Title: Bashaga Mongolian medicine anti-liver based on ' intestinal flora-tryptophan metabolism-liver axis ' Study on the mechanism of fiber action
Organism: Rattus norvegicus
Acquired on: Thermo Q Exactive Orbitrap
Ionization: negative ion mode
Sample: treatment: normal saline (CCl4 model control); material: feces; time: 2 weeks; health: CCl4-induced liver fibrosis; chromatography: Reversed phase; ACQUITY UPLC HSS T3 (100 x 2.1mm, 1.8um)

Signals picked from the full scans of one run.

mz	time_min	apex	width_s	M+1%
209.9184	7.12	2.6e4	15	-
191.9278	7.12	2.6e4	13	-
287.7983	7.12	2.4e4	17	-
375.8439	7.12	2.4e4	13	-
200.8582	7.12	2.3e4	13	-
552.7234	7.12	2.3e4	15	-
700.3831	7.12	2.3e4	20	-
148.9417	7.12	2.0e4	15	-
340.8358	7.12	2.0e4	20	-
227.8940	7.12	1.7e4	13	-
540.3306	7.16	3.4e5	9	-
297.7331	7.16	2.2e5	24	-
295.7359	7.16	1.6e5	17	-
537.3251	7.16	1.6e5	15	34
461.3271	7.16	1.3e5	15	25
125.8719	7.16	1.2e5	22	-
299.7302	7.16	1.1e5	20	-
423.2966	7.16	1.0e5	9	-
247.8921	7.16	9.4e4	22	-
479.3376	7.16	6.2e4	26	-
527.3032	7.16	5.1e4	15	-
225.8968	7.16	4.2e4	20	-
299.8242	7.16	3.5e4	17	-
340.8545	7.16	3.1e4	17	-
138.9057	7.16	3.0e4	15	-
497.2941	7.16	3.0e4	24	-
163.8964	7.16	2.8e4	15	-
296.8510	7.16	2.7e4	20	-
231.9433	7.16	2.7e4	9	-
499.7797	7.16	2.6e4	11	-
381.9597	7.16	2.6e4	13	-
227.9345	7.16	2.5e4	20	-
269.9066	7.16	2.3e4	13	-
247.8985	7.16	2.1e4	15	-
489.8239	7.16	1.9e4	15	-
433.3319	7.19	1.4e5	11	31
161.8835	7.19	2.4e4	11	-
492.1089	7.19	2.2e4	26	-
174.9326	7.19	1.8e4	20	-
636.2016	7.23	2.8e5	9	40
